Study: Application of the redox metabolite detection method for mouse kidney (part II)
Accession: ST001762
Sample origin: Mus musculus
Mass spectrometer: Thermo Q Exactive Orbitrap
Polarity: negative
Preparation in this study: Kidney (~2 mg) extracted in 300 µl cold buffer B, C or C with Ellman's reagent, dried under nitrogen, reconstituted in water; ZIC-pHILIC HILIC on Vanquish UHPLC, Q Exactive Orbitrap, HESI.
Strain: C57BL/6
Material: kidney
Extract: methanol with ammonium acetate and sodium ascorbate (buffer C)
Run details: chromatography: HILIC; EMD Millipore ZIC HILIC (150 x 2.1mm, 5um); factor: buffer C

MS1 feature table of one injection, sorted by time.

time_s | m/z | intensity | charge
425 | 168.078 | 4.1e5 | -
425 | 122.968 | 2.2e5 | -
425 | 228.051 | 1.2e5 | 1
425 | 86.025 | 9.5e4 | -
425 | 393.084 | 9.4e4 | 1
425 | 242.008 | 7.0e4 | -
425 | 128.072 | 6.9e4 | -
426 | 226.996 | 4.2e5 | 1
426 | 320.063 | 1.1e5 | -
426 | 265.057 | 1.1e5 | -
426 | 275.041 | 1.0e5 | -
426 | 412.110 | 7.0e4 | -
427 | 228.932 | 6.4e4 | -
429 | 172.958 | 3.4e5 | -
429 | 96.977 | 2.7e5 | -
429 | 215.020 | 1.5e5 | -
429 | 113.061 | 7.5e4 | -
431 | 254.034 | 4.2e5 | 1
431 | 159.030 | 3.3e5 | -
431 | 84.009 | 3.1e5 | -
431 | 259.057 | 1.4e5 | -
431 | 188.939 | 1.3e5 | -
431 | 157.051 | 6.6e4 | -
432 | 242.080 | 3.3e5 | -
432 | 349.151 | 1.3e5 | 1
432 | 174.072 | 1.4e5 | -
432 | 177.041 | 1.0e5 | -
432 | 225.099 | 6.7e4 | -
434 | 140.978 | 1.1e5 | -
434 | 215.093 | 9.6e4 | -
434 | 198.954 | 9.0e4 | -
434 | 156.943 | 8.3e4 | -
434 | 192.973 | 6.4e4 | -
435 | 87.009 | 5.7e5 | -
435 | 806.137 | 1.8e5 | -
435 | 111.020 | 6.4e4 | -
437 | 297.047 | 2.6e5 | 1
437 | 305.045 | 2.2e5 | -
437 | 437.087 | 1.4e5 | -
437 | 228.013 | 1.2e5 | -
437 | 142.015 | 7.4e4 | -
438 | 497.072 | 8.3e4 | 1
438 | 87.131 | 7.7e4 | -
438 | 304.981 | 6.5e4 | -
438 | 807.139 | 6.4e4 | -
440 | 393.154 | 1.6e5 | 1
440 | 455.098 | 1.1e5 | 1
440 | 410.564 | 9.7e4 | -
440 | 305.032 | 9.4e4 | -
440 | 208.993 | 9.3e4 | -
440 | 122.976 | 7.2e4 | -
440 | 170.028 | 6.3e4 | -
440 | 279.036 | 6.3e4 | -
441 | 195.571 | 2.0e5 | -
441 | 219.032 | 1.5e5 | -
441 | 118.015 | 1.2e5 | -
441 | 346.056 | 7.3e4 | -
441 | 258.921 | 6.5e4 | -
441 | 74.993 | 6.5e4 | -
441 | 130.931 | 6.2e4 | -
443 | 162.041 | 5.4e5 | -
443 | 398.058 | 2.3e5 | -
443 | 179.056 | 1.8e5 | -
443 | 210.034 | 8.1e4 | -
443 | 154.015 | 6.5e4 | -
443 | 191.011 | 6.5e4 | -
443 | 320.043 | 6.4e4 | -
444 | 302.136 | 3.2e5 | 1
444 | 120.070 | 1.6e5 | -
444 | 202.049 | 1.2e5 | -
444 | 182.964 | 9.9e4 | -
444 | 406.044 | 9.2e4 | -
444 | 390.982 | 9.1e4 | -
444 | 226.039 | 7.2e4 | -
444 | 134.047 | 6.7e4 | -
445 | 330.047 | 2.1e5 | 1
445 | 131.046 | 1.4e5 | -
445 | 149.046 | 9.1e4 | -
447 | 267.066 | 7.5e4 | -
447 | 586.097 | 2.7e5 | 1
447 | 179.002 | 1.1e5 | -
447 | 351.075 | 1.1e5 | 1
447 | 196.029 | 1.0e5 | -
447 | 169.087 | 9.0e4 | -
447 | 405.993 | 7.2e4 | -
447 | 204.030 | 6.4e4 | -
448 | 111.009 | 6.3e5 | -
448 | 96.977 | 3.1e5 | -
448 | 88.040 | 2.7e5 | -
448 | 233.030 | 1.7e5 | -
448 | 366.085 | 1.2e5 | -
448 | 306.077 | 9.6e4 | -
448 | 113.024 | 9.6e4 | -
448 | 313.004 | 9.4e4 | -
448 | 115.059 | 8.9e4 | -
448 | 323.062 | 6.2e4 | -
450 | 262.065 | 1.2e5 | 1
450 | 187.109 | 1.4e5 | -
450 | 144.111 | 9.0e4 | -
450 | 419.056 | 6.7e4 | 1
451 | 382.063 | 4.8e5 | 1
451 | 190.094 | 4.4e5 | -
451 | 292.544 | 2.1e5 | -
451 | 381.032 | 2.0e5 | -
451 | 294.009 | 1.1e5 | -
451 | 393.092 | 8.1e4 | 1
451 | 326.982 | 6.8e4 | -
451 | 100.040 | 6.8e4 | -
451 | 371.987 | 6.3e4 | -
453 | 300.040 | 6.9e4 | -
453 | 403.061 | 5.9e5 | -
453 | 151.997 | 5.6e5 | -
453 | 218.031 | 3.3e5 | -
453 | 364.053 | 2.2e5 | -
453 | 127.999 | 1.9e5 | -
453 | 381.079 | 1.6e5 | 1
453 | 460.077 | 1.2e5 | 1
453 | 257.030 | 9.4e4 | -
453 | 174.041 | 7.8e4 | -
453 | 475.096 | 7.8e4 | -
453 | 390.049 | 7.6e4 | 1
453 | 254.933 | 7.4e4 | -
454 | 616.088 | 1.1e5 | -
454 | 283.068 | 5.8e5 | 1
454 | 130.023 | 3.0e5 | -
454 | 189.052 | 2.0e5 | -
454 | 404.045 | 1.7e5 | -
454 | 259.046 | 1.4e5 | -
454 | 169.850 | 1.4e5 | -
454 | 234.062 | 1.3e5 | -
454 | 305.000 | 1.3e5 | -
454 | 191.989 | 1.3e5 | -
454 | 192.040 | 1.1e5 | -
454 | 201.041 | 1.1e5 | -
454 | 273.947 | 1.1e5 | 1
454 | 141.092 | 1.0e5 | -
454 | 167.852 | 9.5e4 | -
454 | 303.036 | 9.4e4 | -
454 | 271.949 | 8.1e4 | -
454 | 212.018 | 8.1e4 | -
454 | 252.935 | 6.7e4 | -
454 | 408.059 | 6.7e4 | -
454 | 222.044 | 6.6e4 | -
454 | 146.018 | 6.5e4 | -
454 | 114.020 | 6.5e4 | -
454 | 112.012 | 6.4e4 | -
456 | 386.035 | 1.9e5 | 1
456 | 222.765 | 8.5e4 | -
456 | 404.065 | 8.5e4 | -
456 | 213.186 | 6.2e4 | -
457 | 191.039 | 5.6e5 | -
457 | 80.917 | 2.3e5 | -
457 | 78.919 | 2.1e5 | -
457 | 171.030 | 1.5e5 | -
457 | 269.962 | 1.4e5 | -
457 | 271.960 | 1.3e5 | -
457 | 224.763 | 9.9e4 | -
457 | 164.981 | 9.3e4 | -
457 | 216.099 | 8.1e4 | -
457 | 347.135 | 7.7e4 | 1
457 | 111.020 | 6.5e4 | -
457 | 418.184 | 6.2e4 | -
457 | 173.001 | 6.2e4 | -
459 | 323.079 | 1.7e5 | -
459 | 378.049 | 1.5e5 | 1
459 | 185.082 | 1.3e5 | -
459 | 354.068 | 1.3e5 | -
459 | 440.068 | 9.2e4 | -
459 | 243.051 | 8.8e4 | -
459 | 336.990 | 8.6e4 | -
459 | 160.025 | 6.7e4 | -
459 | 302.007 | 6.2e4 | -
460 | 400.155 | 6.2e4 | -
460 | 131.018 | 3.0e5 | -
460 | 380.065 | 1.0e5 | -
460 | 141.067 | 9.1e4 | -
460 | 125.900 | 7.5e4 | -
460 | 363.057 | 7.0e4 | -
460 | 110.025 | 6.6e4 | -
462 | 377.053 | 9.9e4 | -
462 | 589.076 | 8.8e4 | -
462 | 359.024 | 2.5e5 | 1
462 | 344.976 | 1.8e5 | -
462 | 277.086 | 1.5e5 | -
462 | 380.052 | 9.8e4 | -
462 | 131.035 | 9.7e4 | -
462 | 154.087 | 8.4e4 | -
462 | 142.917 | 7.7e4 | -
462 | 99.045 | 7.2e4 | -
462 | 74.994 | 6.8e4 | -
462 | 361.991 | 6.3e4 | -
463 | 362.054 | 1.9e5 | -
463 | 432.082 | 1.6e5 | -
463 | 266.002 | 1.5e5 | -
463 | 315.033 | 1.3e5 | -
463 | 562.065 | 1.1e5 | -
463 | 344.031 | 1.1e5 | -
463 | 204.015 | 1.1e5 | -
463 | 246.109 | 1.1e5 | -
463 | 175.072 | 1.1e5 | -
